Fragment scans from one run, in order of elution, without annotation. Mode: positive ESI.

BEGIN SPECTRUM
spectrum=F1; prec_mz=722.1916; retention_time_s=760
idx          ProductMz    height
--------------------------------------
1            117.0905     302
2            148.9973     936
3            186.1252     368
4            313.2005     282
5            351.2257     360
6            371.2430     278
7            380.2478     578
8            389.2538     424
9            409.2668     999
10           409.7679     509
11           438.2889     951
12           438.7908     630
13           447.2934     694
14           467.3104     796
15           467.8116     577
16           496.3327     597
17           496.8291     569
18           505.3357     432
19           525.3508     764
20           525.8531     365
21           554.3707     443
22           563.3751     284
23           577.5217     784
24           583.3940     288
25           583.8986     278
26           599.5014     679
27           621.4232     466
28           679.4600     502
END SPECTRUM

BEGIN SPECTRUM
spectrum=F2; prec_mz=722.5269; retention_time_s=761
idx          ProductMz    height
--------------------------------------
1            117.0925     284
2            148.9974     999
3            186.1241     314
4            313.1993     304
5            351.2266     331
6            371.2429     356
7            380.2466     494
8            389.2522     521
9            409.2662     717
10           409.7697     316
11           438.2888     746
12           438.7907     514
13           447.2933     556
14           467.3098     939
15           467.8101     412
16           496.3312     645
17           496.8303     521
18           505.3377     301
19           525.3503     604
20           525.8518     329
21           554.3775     379
22           554.8746     428
23           563.3723     361
24           577.5203     617
25           599.5038     579
26           612.4088     282
27           621.4183     360
28           679.4622     417
END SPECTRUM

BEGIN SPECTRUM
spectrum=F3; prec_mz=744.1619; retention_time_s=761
idx          ProductMz    height
--------------------------------------
1            301.2076     42
2            327.2288     51
3            409.2708     43
4            568.3676     43
5            603.5337     195
6            604.5377     77
7            707.4592     46
8            725.4980     208
9            725.8281     308
10           726.1097     47
11           726.1653     182
12           726.5020     57
13           728.8269     63
14           744.1621     999
END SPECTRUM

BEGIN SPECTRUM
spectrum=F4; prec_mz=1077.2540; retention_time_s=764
idx          ProductMz    height
--------------------------------------
1            117.0896     35
2            157.1042     42
3            356.0781     39
4            389.2518     38
5            911.6437     35
6            1075.7417    42
7            1077.2452    999
END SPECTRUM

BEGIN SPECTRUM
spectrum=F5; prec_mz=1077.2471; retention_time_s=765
idx          ProductMz    height
--------------------------------------
1            175.1346     30
2            233.1807     34
3            447.3021     33
4            679.4584     42
5            795.5500     31
6            969.6639     34
7            1077.2496    999
END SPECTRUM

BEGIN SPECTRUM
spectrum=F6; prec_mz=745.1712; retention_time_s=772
idx          ProductMz    height
--------------------------------------
1            496.3299     48
2            601.4992     52
3            603.5316     160
4            604.5320     101
5            725.5117     131
6            725.8287     191
7            726.1538     105
8            745.1743     999
END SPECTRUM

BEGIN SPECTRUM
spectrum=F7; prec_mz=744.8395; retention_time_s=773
idx          ProductMz    height
--------------------------------------
1            525.3574     69
2            603.5375     138
3            604.5457     65
4            725.4937     144
5            725.8264     55
6            726.1627     128
7            744.8413     999
END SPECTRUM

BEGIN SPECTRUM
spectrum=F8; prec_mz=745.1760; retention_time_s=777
idx          ProductMz    height
--------------------------------------
1            117.0927     18
2            351.2260     19
3            380.2447     24
4            389.2565     20
5            409.2712     20
6            438.2819     21
7            448.2978     26
8            467.3089     44
9            496.3311     20
10           505.3303     18
11           525.3610     17
12           554.3773     19
13           603.5384     62
14           604.5399     65
15           612.4149     19
16           679.4559     18
17           726.1705     41
18           737.5072     24
19           745.1768     999
END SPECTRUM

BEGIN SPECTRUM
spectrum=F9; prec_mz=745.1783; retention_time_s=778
idx          ProductMz    height
--------------------------------------
1            380.2502     34
2            389.2520     14
3            409.2693     15
4            438.2885     49
5            447.2924     20
6            467.3070     16
7            496.3314     32
8            496.8280     17
9            505.3339     19
10           525.3608     25
11           554.8694     16
12           563.3735     25
13           583.3920     26
14           601.5198     15
15           603.5369     81
16           604.5375     32
17           621.4241     17
18           679.4516     19
19           737.4913     17
20           745.1766     999
END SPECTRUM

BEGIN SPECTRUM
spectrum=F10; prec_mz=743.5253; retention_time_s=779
idx          ProductMz    height
--------------------------------------
1            157.1031     274
2            186.1250     325
3            342.2175     271
4            351.2268     502
5            380.2454     310
6            389.2438     260
7            400.2549     226
8            409.2696     999
9            409.7656     285
10           434.2997     226
11           438.7835     406
12           467.3169     497
13           467.8125     547
14           495.3254     274
15           496.3380     375
16           496.8318     378
17           525.3475     587
18           554.3752     291
19           554.8774     375
20           583.8968     288
21           603.5306     768
22           604.5355     240
23           679.4473     274
24           725.8323     347
25           737.4989     567
26           738.4969     271
27           740.6110     561
28           741.6235     316
END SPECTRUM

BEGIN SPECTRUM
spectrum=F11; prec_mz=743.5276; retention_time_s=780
idx          ProductMz    height
--------------------------------------
1            115.0767     203
2            186.1278     196
3            244.1674     284
4            265.2527     198
5            273.1880     311
6            313.1973     238
7            342.2254     355
8            380.2495     371
9            409.2698     420
10           438.2856     505
11           438.7990     263
12           447.2979     305
13           467.3041     388
14           467.8107     194
15           496.3311     572
16           496.8253     205
17           505.3369     524
18           525.3485     392
19           554.3689     353
20           563.3846     401
21           583.3928     254
22           603.5347     999
23           612.9169     215
24           621.4250     198
25           641.4383     302
26           679.4594     471
27           737.4902     367
28           738.5080     205
END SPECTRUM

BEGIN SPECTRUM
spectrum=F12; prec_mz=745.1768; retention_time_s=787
idx          ProductMz    height
--------------------------------------
1            117.0901     19
2            157.1031     15
3            175.1340     20
4            380.2442     27
5            389.2440     17
6            409.2697     41
7            409.7685     15
8            438.2887     38
9            438.7859     15
10           447.2966     19
11           467.3092     35
12           469.2661     17
13           496.3323     24
14           505.3367     13
15           525.3492     15
16           525.8511     16
17           554.3672     17
18           554.8696     15
19           563.3780     21
20           583.3877     16
21           583.8994     14
22           603.5320     68
23           604.5280     22
24           621.4185     20
25           679.4642     15
26           737.5002     30
27           738.5109     13
28           745.1760     999
END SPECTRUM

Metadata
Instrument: maXis
Sample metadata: run type: blank; method: C18 RP-UHPLC positive maXis
Title: GFOP - Food - Plate16 fruit/veg
